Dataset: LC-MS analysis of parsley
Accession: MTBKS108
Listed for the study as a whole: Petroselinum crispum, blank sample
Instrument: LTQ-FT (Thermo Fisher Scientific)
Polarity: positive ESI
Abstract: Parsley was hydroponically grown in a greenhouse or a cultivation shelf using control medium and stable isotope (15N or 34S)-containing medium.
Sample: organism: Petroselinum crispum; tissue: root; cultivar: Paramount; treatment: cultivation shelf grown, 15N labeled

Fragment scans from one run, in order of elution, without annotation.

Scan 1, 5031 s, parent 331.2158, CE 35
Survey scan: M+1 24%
(132.9664,96)
(145.0079,43)
(147.1057,52)
(162.9401,46)
(173.1152,182)
(175.0984,221)
(181.1291,66)
(187.1642,238)
(191.1543,70)
(193.0404,257)
(201.1005,124)
(207.1919,111)
(215.1093,110)
(219.0639,134)
(221.0521,48)
(229.1650,104)
(231.1485,999)
(232.1661,194)
(233.2130,307)
(243.1437,47)
(247.2619,106)
(271.3219,240)
(285.2148,313)

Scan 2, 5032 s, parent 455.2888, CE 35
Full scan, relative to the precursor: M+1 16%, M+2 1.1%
(313.3432,635)
(393.3289,46)
(437.2227,999)

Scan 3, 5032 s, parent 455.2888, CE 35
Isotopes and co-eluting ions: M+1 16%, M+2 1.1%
(313.3465,486)
(314.3876,54)
(437.2622,999)
(438.2675,79)

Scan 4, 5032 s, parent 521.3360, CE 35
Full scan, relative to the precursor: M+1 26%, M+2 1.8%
(185.0572,341)
(503.4081,999)

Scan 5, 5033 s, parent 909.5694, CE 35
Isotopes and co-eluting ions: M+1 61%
(313.2523,515)
(409.1748,69)
(436.2615,44)
(437.2706,263)
(454.4029,371)
(455.3531,999)
(612.8237,61)
(622.1357,47)
(622.9587,48)
(635.9350,49)
(649.5060,111)
(681.3670,49)
(703.4014,55)
(737.1032,44)
(761.6778,41)
(765.7757,54)
(767.1895,47)
(776.9275,51)
(778.5276,58)
(779.6210,59)
(796.2360,42)
(801.0638,95)
(807.2610,49)
(821.6543,55)
(835.8911,45)
(863.3995,53)
(865.6010,63)
(886.7833,72)
(888.4146,79)
(890.9315,164)
(891.7724,179)

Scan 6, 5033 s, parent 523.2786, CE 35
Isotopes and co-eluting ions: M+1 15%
(185.0543,119)
(337.3472,999)
(504.4443,364)
(505.3901,215)

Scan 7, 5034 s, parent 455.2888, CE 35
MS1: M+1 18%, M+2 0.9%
(313.4348,656)
(393.3606,45)
(437.2200,999)

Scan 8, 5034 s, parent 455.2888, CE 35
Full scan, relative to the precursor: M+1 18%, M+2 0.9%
(313.3252,459)
(314.3343,85)
(437.2404,999)
(438.3123,122)

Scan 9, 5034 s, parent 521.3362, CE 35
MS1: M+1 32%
(185.0345,361)
(503.4470,999)

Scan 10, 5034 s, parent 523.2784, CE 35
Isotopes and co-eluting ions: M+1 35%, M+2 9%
(185.0474,78)
(337.3475,999)
(504.4597,273)
(505.3509,164)

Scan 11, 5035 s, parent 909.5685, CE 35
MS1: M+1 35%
(316.2524,43)
(345.0723,67)
(393.1675,56)
(437.2748,138)
(454.3286,251)
(455.3378,999)
(465.9872,47)
(520.5652,41)
(555.5485,42)
(587.4105,79)
(611.2156,102)
(711.7758,51)
(779.2420,68)
(781.5405,118)
(803.3992,65)
(826.6771,52)
(833.9045,117)
(859.8273,43)
(863.3246,53)
(873.1179,57)
(877.8846,41)
(889.4396,63)
(890.6028,81)
(891.6295,282)

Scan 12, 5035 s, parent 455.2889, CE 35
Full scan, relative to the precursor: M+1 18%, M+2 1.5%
(313.3293,708)
(393.2536,53)
(437.2189,999)

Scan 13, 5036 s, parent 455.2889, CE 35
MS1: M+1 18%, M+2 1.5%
(313.3632,499)
(437.2358,999)
(438.2979,71)

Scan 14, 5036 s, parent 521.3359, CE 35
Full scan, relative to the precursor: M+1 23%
(185.1082,405)
(502.8058,65)
(503.4688,999)

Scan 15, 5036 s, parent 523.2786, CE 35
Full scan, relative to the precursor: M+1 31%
(185.1494,44)
(337.3190,999)
(504.4984,210)
(505.3367,163)

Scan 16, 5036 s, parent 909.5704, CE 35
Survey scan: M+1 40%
(313.3523,456)
(368.3236,198)
(380.8265,68)
(387.3493,58)
(437.1637,434)
(455.3943,999)
(483.2362,69)
(489.4047,57)
(519.7887,100)
(521.3251,57)
(526.5214,106)
(548.7017,96)
(593.4527,88)
(640.4291,60)
(643.4354,55)
(651.8759,57)
(694.7702,89)
(705.7227,108)
(707.7812,47)
(711.5372,48)
(728.5500,78)
(747.8450,124)
(777.2128,148)
(809.5521,99)
(812.3880,58)
(825.7723,142)
(833.4964,98)
(853.4589,74)
(865.4604,234)
(872.8775,107)
(875.0600,70)
(876.7216,71)
(877.4295,54)
(890.5886,352)
(891.6532,278)
(892.6701,52)

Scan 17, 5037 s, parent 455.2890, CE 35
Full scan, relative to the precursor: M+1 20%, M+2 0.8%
(393.3194,49)
(437.2543,999)

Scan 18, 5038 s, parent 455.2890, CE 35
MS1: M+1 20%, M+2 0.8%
(313.3532,458)
(437.2320,999)
(438.2459,76)

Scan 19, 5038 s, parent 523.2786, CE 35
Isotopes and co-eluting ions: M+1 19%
(337.3535,999)
(504.5078,115)
(505.3475,120)

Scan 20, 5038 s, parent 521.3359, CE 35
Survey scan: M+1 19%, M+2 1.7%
(185.0121,383)
(503.4317,999)

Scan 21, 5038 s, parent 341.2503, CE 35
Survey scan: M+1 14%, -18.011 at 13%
(135.0833,41)
(203.1772,41)
(231.2049,40)
(247.2752,48)
(323.2485,999)

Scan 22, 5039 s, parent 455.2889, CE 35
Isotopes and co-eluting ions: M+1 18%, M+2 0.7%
(313.3489,599)
(393.2817,49)
(437.2044,999)

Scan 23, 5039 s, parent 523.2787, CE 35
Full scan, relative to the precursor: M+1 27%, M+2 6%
(337.3472,999)
(504.4064,97)
(505.3880,128)

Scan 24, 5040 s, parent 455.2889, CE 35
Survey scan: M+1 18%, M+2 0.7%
(313.3591,539)
(437.2906,999)
(438.3297,198)

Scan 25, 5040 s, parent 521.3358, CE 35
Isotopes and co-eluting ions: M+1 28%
(185.1557,369)
(503.4716,999)

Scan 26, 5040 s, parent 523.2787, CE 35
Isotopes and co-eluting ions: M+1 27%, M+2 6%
(337.3499,999)
(505.3797,193)
(506.3087,57)

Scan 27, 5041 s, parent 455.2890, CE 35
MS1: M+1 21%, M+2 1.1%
(313.3508,629)
(393.2747,47)
(437.1908,999)

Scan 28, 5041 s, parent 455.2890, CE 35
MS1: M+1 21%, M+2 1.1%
(313.3837,468)
(437.2599,999)
(438.2441,159)

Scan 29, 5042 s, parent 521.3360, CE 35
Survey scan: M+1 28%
(185.1265,375)
(503.4555,999)

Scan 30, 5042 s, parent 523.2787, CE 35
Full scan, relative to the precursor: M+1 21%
(337.3525,999)
(338.3754,218)
(505.3171,191)
(506.3658,50)

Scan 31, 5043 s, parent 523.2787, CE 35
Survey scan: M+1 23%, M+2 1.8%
(337.3354,999)
(504.6949,68)
(505.3573,90)

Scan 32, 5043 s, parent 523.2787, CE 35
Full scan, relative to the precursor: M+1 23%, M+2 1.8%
(337.3522,999)
(338.3813,241)
(505.3369,166)
(506.2833,57)

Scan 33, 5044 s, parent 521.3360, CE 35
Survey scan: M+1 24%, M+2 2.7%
(185.0232,407)
(503.4424,999)

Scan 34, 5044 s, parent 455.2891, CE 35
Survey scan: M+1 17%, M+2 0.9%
(313.3329,458)
(314.3390,157)
(437.2598,999)
(438.2783,275)

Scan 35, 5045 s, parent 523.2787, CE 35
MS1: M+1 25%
(337.3050,999)
(505.4393,79)

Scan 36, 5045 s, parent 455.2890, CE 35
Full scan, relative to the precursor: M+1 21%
(313.3227,770)
(393.2367,46)
(437.2331,999)

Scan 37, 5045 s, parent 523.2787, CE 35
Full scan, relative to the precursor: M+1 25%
(337.3293,999)
(338.3302,173)
(505.2714,199)

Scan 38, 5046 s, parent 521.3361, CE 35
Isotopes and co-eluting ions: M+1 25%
(185.0543,372)
(503.4002,999)

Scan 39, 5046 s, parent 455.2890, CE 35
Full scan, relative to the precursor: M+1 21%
(313.3454,467)
(437.2400,999)
(438.2560,313)

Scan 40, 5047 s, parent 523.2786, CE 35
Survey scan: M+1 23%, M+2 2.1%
(337.2983,999)
(504.5508,45)
(505.3327,99)
